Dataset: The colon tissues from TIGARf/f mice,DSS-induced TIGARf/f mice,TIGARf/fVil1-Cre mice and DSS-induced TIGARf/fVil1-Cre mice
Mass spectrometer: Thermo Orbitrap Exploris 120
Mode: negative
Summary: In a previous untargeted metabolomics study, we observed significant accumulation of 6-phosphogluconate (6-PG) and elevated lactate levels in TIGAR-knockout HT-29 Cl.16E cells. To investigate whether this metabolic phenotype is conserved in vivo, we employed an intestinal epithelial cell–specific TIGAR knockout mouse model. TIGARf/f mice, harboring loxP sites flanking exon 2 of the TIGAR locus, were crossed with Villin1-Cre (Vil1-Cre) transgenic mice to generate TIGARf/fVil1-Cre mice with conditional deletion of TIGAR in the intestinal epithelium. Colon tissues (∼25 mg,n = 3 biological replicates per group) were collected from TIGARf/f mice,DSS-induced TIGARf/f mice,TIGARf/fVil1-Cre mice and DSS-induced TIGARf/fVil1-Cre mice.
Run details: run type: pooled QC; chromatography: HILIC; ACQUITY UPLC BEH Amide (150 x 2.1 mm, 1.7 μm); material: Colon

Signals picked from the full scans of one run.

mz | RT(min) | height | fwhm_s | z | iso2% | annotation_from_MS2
388.2100 | 1.13 | 2.9e6 | 2 | - | - |
395.2434 | 1.13 | 1.8e6 | 2 | - | - |
187.0514 | 1.13 | 1.2e6 | 2 | - | - |
379.2513 | 1.13 | 9.5e5 | 2 | - | - |
381.2416 | 1.13 | 8.3e5 | 2 | - | - |
368.2210 | 1.13 | 7.7e5 | 3 | 1 | - |
348.2514 | 1.13 | 7.6e5 | 2 | - | - |
366.2256 | 1.13 | 7.1e5 | 2 | - | - |
368.2414 | 1.13 | 6.3e5 | 2 | - | - |
377.2358 | 1.13 | 6.1e5 | 2 | - | - |
379.2252 | 1.13 | 5.1e5 | 2 | - | - |
373.0448 | 1.13 | 4.7e5 | 3 | - | - |
293.2491 | 1.13 | 3.5e5 | 2 | - | - |
291.2335 | 1.13 | 2.9e5 | 3 | - | - |
299.2018 | 1.14 | 2.5e6 | 2 | 1 | - |
255.2330 | 1.16 | 1.1e9 | 1 | 1 | 2 |
327.2332 | 1.16 | 2.4e8 | 2 | 1 | - | C22H31O2-
279.2331 | 1.16 | 1.7e8 | 3 | 1 | - |
337.2362 | 1.16 | 3.8e7 | 2 | 1 | - |
277.2175 | 1.16 | 1.9e7 | 2 | 1 | - | C18H29O2-
301.2176 | 1.16 | 6.4e6 | 3 | 1 | - |
225.1498 | 1.16 | 5.7e6 | 2 | 1 | - |
269.2488 | 1.16 | 5.7e6 | 3 | 1 | - |
361.2356 | 1.16 | 5.5e6 | 3 | 1 | - |
320.2208 | 1.16 | 3.4e6 | 2 | - | - |
351.2203 | 1.16 | 3.4e6 | 2 | 1 | - |
203.0022 | 1.16 | 3.1e6 | 2 | - | - |
299.0268 | 1.16 | 2.7e6 | 2 | - | - |
267.2330 | 1.16 | 2.5e6 | 3 | - | - |
207.1391 | 1.16 | 2.1e6 | 2 | - | - |
287.9944 | 1.16 | 1.9e6 | 5 | 1 | - |
178.0510 | 1.16 | 1.7e6 | 1 | - | - |
158.9391 | 1.16 | 1.5e6 | 7 | - | - |
293.1760 | 1.16 | 1.4e6 | 5 | - | - |
209.1547 | 1.16 | 1.2e6 | 5 | 1 | - |
359.2205 | 1.16 | 7.5e5 | 2 | - | - |
298.1298 | 1.16 | 7.4e5 | 2 | - | - |
396.2176 | 1.16 | 7.3e5 | 9 | - | - |
223.1344 | 1.16 | 6.7e5 | 3 | - | - |
160.0377 | 1.16 | 6.0e5 | 2 | - | - |
364.2101 | 1.16 | 6.0e5 | 4 | - | - |
353.3053 | 1.16 | 5.6e5 | 4 | - | - |
192.0665 | 1.16 | 5.4e5 | 3 | - | - |
170.8333 | 1.16 | 5.0e5 | 3 | - | - |
257.1391 | 1.16 | 4.0e5 | 5 | - | - |
241.1444 | 1.16 | 3.9e5 | 6 | - | - |
161.0219 | 1.16 | 3.8e5 | 3 | - | - |
309.1741 | 1.16 | 3.6e5 | 6 | - | - |
166.0624 | 1.16 | 3.4e5 | 3 | - | - |
287.1402 | 1.16 | 3.3e5 | 3 | - | - |
182.0462 | 1.16 | 3.2e5 | 5 | - | - |
383.2209 | 1.16 | 3.2e5 | 3 | - | - |
225.9266 | 1.16 | 3.2e5 | 12 | - | - |
223.0725 | 1.16 | 3.0e5 | 8 | - | - |
253.2176 | 1.16 | 4.0e7 | 2 | 1 | 18 |
353.2094 | 1.16 | 3.8e6 | 2 | - | - |
341.2692 | 1.16 | 2.2e6 | 2 | - | - |
335.2205 | 1.16 | 1.6e6 | 2 | 1 | - |
203.0870 | 1.16 | 1.3e6 | 4 | - | - |
339.2896 | 1.16 | 6.9e5 | 5 | - | - |
237.1866 | 1.16 | 6.2e5 | 3 | - | - |
275.2015 | 1.16 | 3.0e5 | 4 | - | - |
251.2019 | 1.17 | 1.4e6 | 2 | - | - |
239.0937 | 1.17 | 4.7e5 | 2 | - | - |
241.2173 | 1.18 | 6.4e6 | 2 | 1 | - |
200.0830 | 1.18 | 6.3e6 | 2 | 1 | 63 |
235.0828 | 1.18 | 2.4e6 | 2 | - | - |
269.0456 | 1.18 | 1.5e6 | 2 | 1 | - |
323.2202 | 1.18 | 9.1e5 | 3 | - | - |
172.0643 | 1.18 | 5.4e5 | 2 | - | - |
239.2016 | 1.18 | 4.5e5 | 2 | - | - |
192.9812 | 1.18 | 3.6e5 | 2 | - | - |
159.0564 | 1.18 | 3.4e5 | 5 | - | - |
240.0778 | 1.18 | 2.9e5 | 2 | - | - |
171.1027 | 1.18 | 2.7e5 | 6 | - | - |
227.2017 | 1.19 | 3.1e7 | 2 | 1 | - |
309.2049 | 1.19 | 4.9e6 | 2 | 1 | - |
209.9490 | 1.19 | 9.9e5 | 11 | - | - |
361.1323 | 1.19 | 8.5e5 | 2 | - | - |
292.1895 | 1.19 | 3.9e5 | 2 | - | - |
381.1848 | 1.19 | 3.4e5 | 3 | - | - |
166.0146 | 1.19 | 3.3e5 | 4 | - | - |
225.1861 | 1.20 | 3.4e6 | 2 | 1 | - |
311.2592 | 1.20 | 7.0e5 | 2 | 1 | - |
391.2074 | 1.20 | 6.6e5 | 2 | - | - |
165.0670 | 1.20 | 5.1e5 | 2 | - | - |
307.1899 | 1.21 | 5.8e5 | 3 | 1 | - |
223.1704 | 1.22 | 2.1e6 | 2 | 1 | - |
297.2435 | 1.22 | 2.0e6 | 5 | 1 | 1 |
249.1860 | 1.22 | 1.7e6 | 2 | - | - |
213.1861 | 1.22 | 1.6e6 | 3 | 1 | - |
333.0075 | 1.22 | 6.7e5 | 2 | 1 | - |
295.1892 | 1.22 | 3.2e5 | 3 | - | - |
228.0779 | 1.23 | 1.8e6 | 3 | 1 | - | C12H10N3O2-
201.0669 | 1.23 | 5.5e5 | 3 | - | - | C11H9N2O2-
305.1735 | 1.23 | 3.4e5 | 2 | - | - |
199.1704 | 1.24 | 9.2e6 | 2 | 1 | - |
233.0125 | 1.24 | 2.5e6 | 2 | - | - | C8H9O6S-
281.1735 | 1.24 | 1.9e6 | 2 | 1 | - |
363.1758 | 1.24 | 2.8e5 | 2 | - | - |
323.2228 | 1.26 | 3.9e6 | 2 | 1 | - | C19H31O4-
197.1547 | 1.26 | 7.4e5 | 3 | 1 | - |
305.2122 | 1.26 | 7.3e5 | 2 | - | - |
347.2586 | 1.26 | 5.4e5 | 2 | - | - |
160.0404 | 1.26 | 3.2e5 | 3 | - | - |
269.2123 | 1.27 | 2.6e6 | 2 | 1 | - |
185.1547 | 1.27 | 2.3e6 | 2 | 1 | - |
279.1965 | 1.27 | 9.5e5 | 2 | - | - |
267.1579 | 1.27 | 5.4e5 | 2 | - | - |
351.2147 | 1.27 | 3.2e5 | 2 | - | - |
315.2541 | 1.27 | 3.1e5 | 3 | - | - |
277.1809 | 1.28 | 1.6e7 | 2 | 1 | - |
359.1834 | 1.28 | 1.7e6 | 2 | - | - |
299.1628 | 1.28 | 7.6e5 | 2 | - | - |
178.9954 | 1.28 | 7.3e5 | 2 | - | - |
151.9846 | 1.28 | 5.2e5 | 2 | - | - |
225.1108 | 1.28 | 4.0e5 | 3 | - | - |
243.8994 | 1.29 | 3.1e6 | 12 | - | - |
198.9042 | 1.29 | 3.5e5 | 11 | - | - |
313.2749 | 1.30 | 5.6e5 | 2 | 1 | - |
323.2591 | 1.30 | 3.4e5 | 3 | 1 | - |
171.1390 | 1.31 | 5.2e6 | 2 | 1 | - |
253.0506 | 1.31 | 1.9e6 | 2 | 1 | - |
299.2592 | 1.31 | 1.6e6 | 4 | 1 | 2 |
253.1428 | 1.31 | 1.2e6 | 2 | 1 | - |
245.8949 | 1.31 | 1.2e6 | 12 | - | - |
219.0775 | 1.31 | 9.3e5 | 2 | - | - |
253.2173 | 1.31 | 6.3e5 | 2 | - | - |
321.2436 | 1.31 | 6.1e5 | 4 | 1 | - |
167.0201 | 1.31 | 4.4e5 | 2 | - | - |
244.8971 | 1.31 | 3.6e5 | 12 | - | - |
159.0564 | 1.32 | 6.0e5 | 2 | - | - |
189.0669 | 1.32 | 4.9e5 | 2 | - | - |
319.2279 | 1.33 | 4.3e6 | 2 | 1 | - |
295.2279 | 1.33 | 2.7e6 | 4 | 1 | - |
196.0252 | 1.33 | 5.4e5 | 2 | - | - | C8H6NO5-
343.2273 | 1.33 | 5.1e5 | 2 | 1 | - |
287.2228 | 1.33 | 3.7e5 | 2 | 1 | - |
377.2304 | 1.33 | 3.2e5 | 4 | - | - |
183.1390 | 1.34 | 3.0e5 | 7 | 1 | - |
157.1234 | 1.35 | 8.5e6 | 2 | 1 | - | C9H17O2-
239.1277 | 1.35 | 1.7e6 | 3 | 1 | - |
285.2435 | 1.35 | 5.4e5 | 3 | 1 | - |
390.2678 | 1.36 | 3.1e6 | 2 | - | - |
388.2522 | 1.36 | 2.6e6 | 2 | - | - |
195.1390 | 1.36 | 2.0e6 | 2 | 1 | - |
207.0121 | 1.36 | 1.3e6 | 2 | - | - |
249.1524 | 1.36 | 1.3e6 | 2 | 1 | 5 |
209.9900 | 1.36 | 8.1e5 | 2 | - | - |
362.2364 | 1.37 | 3.0e6 | 3 | - | - |
271.2279 | 1.37 | 2.6e6 | 4 | 1 | - |
218.0459 | 1.37 | 2.2e6 | 4 | 1 | - | C11H8NO4-
386.2365 | 1.37 | 1.4e6 | 2 | 1 | - |
235.1374 | 1.37 | 5.0e5 | 2 | - | - |
281.2122 | 1.37 | 4.4e5 | 2 | - | - |
176.0353 | 1.37 | 4.1e5 | 4 | - | - |
279.1965 | 1.38 | 2.9e6 | 2 | 1 | - | FA 17:3;O, C17H28O3 [M-H]-
212.0201 | 1.38 | 7.7e5 | 2 | 1 | - |
255.1238 | 1.38 | 6.3e5 | 2 | - | - |
333.2071 | 1.38 | 5.9e5 | 2 | - | - |
213.1496 | 1.38 | 5.4e5 | 2 | - | - |
225.1108 | 1.38 | 4.3e5 | 2 | - | - |
361.1991 | 1.38 | 3.7e5 | 2 | - | - |
273.1345 | 1.38 | 3.7e5 | 2 | - | - |
253.1081 | 1.38 | 3.4e5 | 2 | - | - |
381.3368 | 1.38 | 2.7e5 | 2 | - | - |
269.1312 | 1.39 | 5.8e6 | 2 | 1 | - |
171.0121 | 1.39 | 4.3e6 | 2 | - | - |
371.1527 | 1.39 | 1.4e6 | 2 | 1 | - |
309.1708 | 1.39 | 1.4e6 | 2 | 1 | - |
225.0077 | 1.39 | 7.0e5 | 2 | - | - |
313.2384 | 1.39 | 5.3e5 | 3 | 1 | - |
321.2435 | 1.39 | 3.7e5 | 2 | - | - |
347.2587 | 1.39 | 3.5e5 | 2 | - | - |
311.2228 | 1.39 | 3.2e5 | 2 | 1 | - |
267.1967 | 1.39 | 3.1e5 | 2 | 1 | - |
311.1508 | 1.39 | 2.8e5 | 2 | - | - |
327.2905 | 1.39 | 2.7e5 | 2 | - | - |
293.1759 | 1.40 | 5.3e7 | 2 | 1 | 2 | C17H25O4-
236.1054 | 1.40 | 1.3e7 | 2 | 1 | 1 |
221.1547 | 1.40 | 6.9e6 | 2 | 1 | - |
375.1784 | 1.40 | 5.0e6 | 2 | 1 | 3 |
216.0779 | 1.40 | 3.5e6 | 2 | - | - |
378.1528 | 1.40 | 2.2e6 | 2 | 1 | - |
153.9816 | 1.40 | 1.2e6 | 4 | - | - |
220.1466 | 1.40 | 1.1e6 | 2 | - | - |
202.0788 | 1.40 | 7.0e5 | 3 | - | - |
356.1707 | 1.40 | 6.0e5 | 2 | 1 | - |
277.1443 | 1.40 | 5.4e5 | 3 | 1 | - |
257.1395 | 1.40 | 4.7e5 | 3 | 1 | - |
190.0510 | 1.40 | 4.1e5 | 5 | 1 | - |
351.1331 | 1.40 | 3.4e5 | 2 | - | - |
391.1524 | 1.40 | 3.2e5 | 2 | - | - |
256.0286 | 1.41 | 5.9e5 | 2 | 1 | - |
180.0163 | 1.42 | 9.6e5 | 5 | 1 | - |
299.0061 | 1.42 | 4.9e5 | 6 | 1 | - |
223.0200 | 1.42 | 3.8e5 | 7 | - | - |
305.0231 | 1.42 | 3.5e5 | 7 | 1 | - |
217.0618 | 1.43 | 1.5e6 | 3 | 1 | - |
172.9579 | 1.43 | 3.1e5 | 2 | - | - |
241.0731 | 1.44 | 1.1e7 | 2 | 1 | 1 |
323.0762 | 1.44 | 8.9e5 | 3 | 1 | - |
326.0507 | 1.44 | 6.5e5 | 2 | 1 | - |
239.0311 | 1.46 | 3.1e5 | 3 | 1 | - |
348.2749 | 1.50 | 5.8e5 | 5 | 1 | - |
197.9064 | 1.51 | 3.8e5 | 7 | - | - |
243.8993 | 1.52 | 1.2e7 | 7 | - | - |
245.8948 | 1.52 | 4.6e6 | 7 | - | - |
209.9491 | 1.52 | 3.6e6 | 6 | 1 | 15 |
244.8971 | 1.52 | 3.1e6 | 4 | 1 | 6 |
198.9043 | 1.52 | 2.9e6 | 4 | - | - |
225.9266 | 1.52 | 1.4e6 | 4 | 1 | 2 |
247.8922 | 1.52 | 6.4e5 | 7 | - | - |
231.9436 | 1.52 | 4.9e5 | 4 | - | - |
193.0367 | 1.52 | 4.2e5 | 5 | 1 | - | C7H5N4O3-
222.8742 | 1.52 | 2.8e5 | 4 | - | - |
222.9522 | 1.52 | 2.8e5 | 6 | - | - |
205.0619 | 1.56 | 3.9e5 | 4 | 1 | - |
297.1345 | 1.59 | 3.5e5 | 5 | 1 | - |
153.9816 | 1.60 | 4.2e5 | 4 | - | - |
271.2279 | 1.61 | 6.3e5 | 5 | 1 | - |
189.0669 | 1.63 | 8.0e5 | 4 | 1 | - | C10H9N2O2-
211.0361 | 1.64 | 6.4e5 | 6 | 1 | - |
349.1035 | 1.65 | 1.0e6 | 4 | 1 | 4 |
307.0936 | 1.65 | 8.2e5 | 5 | 1 | - |
171.0564 | 1.65 | 7.8e5 | 5 | 1 | - | C10H7N2O-
293.1759 | 1.66 | 3.6e6 | 3 | 1 | 2 |
236.1054 | 1.66 | 8.4e5 | 3 | 1 | - |
375.1783 | 1.66 | 5.9e5 | 3 | 1 | - |
221.1547 | 1.66 | 5.1e5 | 4 | 1 | - |
249.0880 | 1.69 | 7.1e6 | 5 | 1 | 1 | C12H13N2O4-
291.0987 | 1.69 | 5.5e6 | 5 | 1 | 2 | C14H15N2O5-
241.0732 | 1.69 | 1.2e6 | 2 | 1 | - | C12H9N4O2-
336.0838 | 1.69 | 4.8e5 | 8 | 1 | - |
239.1653 | 1.71 | 2.8e5 | 5 | 1 | - |
231.0775 | 1.74 | 5.0e6 | 4 | - | - | C12H11N2O3-
271.2279 | 1.78 | 4.0e5 | 3 | 1 | - |
305.0779 | 1.80 | 4.2e5 | 12 | 1 | - |
253.1445 | 1.83 | 5.8e5 | 10 | 1 | - |
209.1547 | 1.83 | 5.4e5 | 10 | 1 | - |
177.0921 | 1.83 | 4.2e5 | 7 | 1 | - |
231.0775 | 1.88 | 5.6e6 | 5 | 1 | 1 | C12H11N2O3-
171.1027 | 1.89 | 6.3e5 | 3 | 1 | - |
167.9795 | 1.96 | 4.7e5 | 4 | - | - | C3H6NO3S2-
207.0510 | 1.98 | 4.5e5 | 5 | 1 | - |
230.0935 | 1.99 | 2.3e6 | 15 | 1 | 1 | C12H12N3O2-
158.0612 | 2.09 | 1.2e6 | 12 | 1 | - |
221.0819 | 2.09 | 3.2e5 | 8 | - | - |
263.9684 | 2.12 | 4.5e5 | 4 | - | - |
262.9706 | 2.12 | 2.9e5 | 5 | - | - |
296.0822 | 2.14 | 9.6e5 | 4 | 1 | 5 | C11H14N5O3S-
356.1028 | 2.14 | 2.9e5 | 4 | 1 | - |
279.0292 | 2.18 | 3.5e5 | 8 | 1 | - |
244.8971 | 2.19 | 1.6e6 | 15 | - | - |
198.9042 | 2.19 | 1.4e6 | 15 | - | - |
204.9537 | 2.19 | 8.8e5 | 14 | - | - |
262.9415 | 2.19 | 3.8e5 | 6 | - | - |
217.8782 | 2.19 | 2.7e5 | 40 | - | - |
171.8853 | 2.20 | 3.9e5 | 33 | - | - |
253.9853 | 2.20 | 3.4e5 | 4 | - | - |
245.0292 | 2.21 | 1.3e6 | 5 | 1 | - |
269.0092 | 2.21 | 1.2e6 | 5 | 1 | - |
193.0231 | 2.21 | 8.1e5 | 5 | 1 | - |
195.9976 | 2.21 | 5.6e5 | 5 | 1 | - |
226.9609 | 2.21 | 3.2e5 | 5 | - | - |
286.9820 | 2.21 | 3.2e5 | 5 | - | - |
287.9798 | 2.21 | 3.0e5 | 5 | - | - |
296.0823 | 2.26 | 9.9e5 | 4 | - | - |
304.0939 | 2.26 | 4.4e5 | 29 | - | - |
356.1028 | 2.27 | 2.9e5 | 4 | 1 | - |
242.1762 | 2.34 | 1.3e6 | 8 | 1 | - | C13H24NO3-
241.0830 | 2.37 | 1.8e6 | 7 | 1 | - | C10H13N2O5-
351.2171 | 2.37 | 8.8e5 | 4 | 1 | - |
333.2071 | 2.37 | 3.2e5 | 4 | 1 | - |
315.1965 | 2.37 | 2.7e5 | 4 | 1 | - |
243.9678 | 2.47 | 2.8e5 | 65 | - | - |
202.0788 | 2.49 | 4.9e5 | 9 | - | - |
278.9904 | 2.49 | 3.5e5 | 6 | - | - |
215.9948 | 2.49 | 3.2e5 | 8 | - | - |
265.0692 | 2.49 | 2.9e5 | 5 | 1 | - |
183.0663 | 2.53 | 2.0e7 | 5 | 1 | 1 |
194.0129 | 2.53 | 1.9e7 | 7 | 1 | 4 | C5H8NO5S-
153.9816 | 2.53 | 5.5e5 | 11 | - | - |
287.0513 | 2.53 | 3.7e5 | 6 | 1 | - |
201.9431 | 2.54 | 5.5e5 | 3 | - | - |
210.9348 | 2.54 | 3.7e5 | 12 | - | - |
189.9236 | 2.54 | 2.8e5 | 2 | - | - |
223.9543 | 2.62 | 2.5e6 | 75 | - | - |
225.9512 | 2.62 | 1.4e6 | 75 | 1 | 68 |
218.9583 | 2.62 | 1.2e6 | 96 | - | - |
206.9390 | 2.62 | 9.7e5 | 25 | 1 | 61 |
179.9645 | 2.62 | 3.7e5 | 74 | - | - |
162.9492 | 2.62 | 3.0e5 | 60 | - | - |
219.9559 | 2.62 | 2.9e5 | 72 | - | - |
171.0564 | 2.63 | 4.2e5 | 21 | 1 | - | C10H7N2O-
214.7832 | 2.68 | 1.1e6 | 5 | 1 | 94 |
241.8022 | 2.68 | 8.2e5 | 5 | 1 | 71 |
260.7305 | 2.68 | 5.2e5 | 3 | - | - |
212.7858 | 2.68 | 5.2e5 | 5 | - | - |
258.7328 | 2.68 | 5.1e5 | 3 | - | - |
218.7783 | 2.68 | 5.0e5 | 5 | - | - |
239.8048 | 2.68 | 4.5e5 | 5 | - | - |
262.7282 | 2.68 | 3.4e5 | 3 | - | - |
240.9696 | 2.69 | 2.9e6 | 65 | - | - |
235.9736 | 2.69 | 2.9e6 | 102 | - | - |
242.9665 | 2.69 | 1.7e6 | 74 | - | - |
244.9652 | 2.69 | 1.1e6 | 66 | - | - |
210.0078 | 2.71 | 1.3e6 | 4 | 1 | 4 | C5H8NO6S-
227.0674 | 2.72 | 1.7e6 | 5 | 1 | - | C9H11N2O5-
191.9839 | 2.77 | 2.9e5 | 102 | - | - |
234.9758 | 2.79 | 3.0e6 | 73 | - | - |
244.0727 | 2.79 | 5.7e5 | 4 | 1 | - |
216.9252 | 2.80 | 5.4e5 | 43 | - | - |
213.0517 | 2.87 | 7.9e5 | 4 | 1 | - | C8H9N2O5-
199.9098 | 2.88 | 3.1e5 | 45 | - | - |
218.9222 | 2.90 | 5.0e5 | 44 | - | - |
201.9067 | 2.90 | 2.8e5 | 48 | - | - |
391.2848 | 2.94 | 1.7e6 | 9 | 1 | - |
187.0374 | 2.99 | 2.8e6 | 6 | 1 | - | C7H3N6O-
286.2388 | 2.99 | 1.0e6 | 6 | 1 | 2 |
160.0407 | 3.00 | 3.2e5 | 10 | 1 | - |
236.9711 | 3.04 | 1.1e6 | 73 | - | - |
220.9205 | 3.09 | 2.8e5 | 43 | - | - |
217.0031 | 3.10 | 1.0e7 | 70 | 1 | - |
174.9925 | 3.10 | 4.7e5 | 62 | - | - |
217.9605 | 3.11 | 7.2e5 | 75 | - | - |
184.0102 | 3.11 | 4.6e5 | 53 | - | - |
211.9292 | 3.17 | 3.3e5 | 53 | - | - |
374.9917 | 3.17 | 2.9e5 | 53 | 1 | - |
203.0231 | 3.20 | 2.9e5 | 56 | - | - |
222.9522 | 3.22 | 3.9e5 | 36 | - | - |
201.0255 | 3.23 | 2.0e6 | 98 | - | - |
219.9775 | 3.23 | 1.2e6 | 49 | - | - |
192.9588 | 3.23 | 6.5e5 | 34 | - | - |
216.8804 | 3.23 | 6.2e5 | 31 | - | - |
299.0062 | 3.23 | 6.0e5 | 64 | - | - |
218.8765 | 3.23 | 3.6e5 | 31 | - | - |
190.8593 | 3.27 | 4.1e5 | 32 | - | - |
211.9467 | 3.27 | 3.0e5 | 28 | - | - |
197.8522 | 3.28 | 2.4e6 | 41 | 1 | 58 |
195.8552 | 3.28 | 2.0e6 | 40 | - | - |
201.8478 | 3.28 | 5.0e5 | 40 | - | - |
171.8852 | 3.28 | 5.0e5 | 23 | - | - |
279.9566 | 3.28 | 3.3e5 | 4 | - | - |
163.0183 | 3.29 | 2.9e7 | 3 | 1 | 5 | C4H7N2O3S-
349.0252 | 3.29 | 4.5e6 | 3 | 1 | 8 |
247.9959 | 3.29 | 2.7e6 | 5 | 1 | 5 |
321.0075 | 3.29 | 1.1e6 | 4 | 1 | 5 |
291.8892 | 3.29 | 9.0e5 | 3 | - | - |
245.0214 | 3.29 | 7.8e5 | 5 | 1 | 5 |
298.8821 | 3.29 | 6.4e5 | 3 | - | - |
220.9769 | 3.29 | 6.3e5 | 5 | 1 | 36 |
293.8862 | 3.29 | 5.7e5 | 3 | - | - |
278.9592 | 3.29 | 5.2e5 | 4 | - | - |
296.8852 | 3.29 | 5.0e5 | 3 | - | - |
364.9992 | 3.29 | 4.4e5 | 3 | 1 | 14 |
300.8798 | 3.29 | 4.3e5 | 3 | - | - |
327.0439 | 3.29 | 4.0e5 | 3 | 1 | - |
255.9124 | 3.29 | 3.2e5 | 3 | - | - |
318.9081 | 3.29 | 2.8e5 | 3 | - | - |
217.8782 | 3.31 | 3.4e5 | 32 | - | - |
209.9491 | 3.32 | 2.0e6 | 28 | 1 | 2 |
225.9267 | 3.35 | 6.4e5 | 13 | - | - |
202.0722 | 3.35 | 6.1e5 | 4 | 1 | - |
243.8994 | 3.36 | 5.7e6 | 11 | - | - |
245.8949 | 3.36 | 2.2e6 | 11 | - | - |
247.8923 | 3.37 | 3.1e5 | 9 | - | - |
195.9333 | 3.38 | 2.9e5 | 12 | - | - |
218.8766 | 3.40 | 3.6e5 | 18 | - | - |
286.0933 | 3.53 | 2.1e6 | 12 | 1 | 2 | C12H16NO7-
304.1038 | 3.54 | 1.1e6 | 12 | 1 | 2 |
154.0510 | 3.54 | 3.4e5 | 11 | 1 | - | C7H8NO3-
226.0721 | 3.55 | 2.9e5 | 12 | - | - |
281.2486 | 3.58 | 4.3e5 | 5 | 1 | - |
367.0988 | 3.61 | 8.6e6 | 8 | 1 | 3 |
340.0798 | 3.61 | 2.5e6 | 9 | 1 | 31 |
190.8593 | 3.66 | 3.4e5 | 5 | - | - |
170.8333 | 3.68 | 6.5e6 | 8 | 1 | 81 |
168.8363 | 3.68 | 4.3e6 | 8 | - | - |
174.8284 | 3.68 | 2.0e6 | 7 | - | - |
176.8259 | 3.68 | 5.1e5 | 7 | - | - |
169.8341 | 3.69 | 3.4e5 | 10 | - | - |
243.0622 | 3.71 | 1.1e7 | 3 | 1 | 1 |
279.0389 | 3.71 | 4.1e6 | 3 | 1 | 31 |
306.0579 | 3.71 | 2.0e6 | 3 | 1 | 2 |
200.0564 | 3.71 | 1.4e6 | 3 | 1 | - | C8H10NO5-
325.0652 | 3.71 | 3.3e5 | 3 | 1 | - |
266.0895 | 3.73 | 1.7e6 | 3 | 1 | - |
302.0662 | 3.73 | 8.4e5 | 2 | 1 | 33 |
326.1106 | 3.73 | 7.6e5 | 3 | 1 | - |
243.8993 | 3.88 | 4.1e5 | 5 | - | - |
238.9482 | 3.91 | 3.0e5 | 5 | 1 | - |
243.8993 | 3.95 | 9.5e5 | 14 | - | - |
169.8342 | 3.95 | 3.8e5 | 33 | - | - |
245.8948 | 3.95 | 3.7e5 | 14 | - | - |
167.8372 | 3.95 | 3.1e5 | 33 | - | - |
209.9491 | 3.97 | 4.1e5 | 15 | 1 | 16 |
369.2276 | 4.11 | 3.4e5 | 3 | 1 | - |
167.0463 | 4.19 | 6.2e5 | 3 | 1 | 2 |
157.0367 | 4.22 | 5.5e5 | 2 | 1 | - |
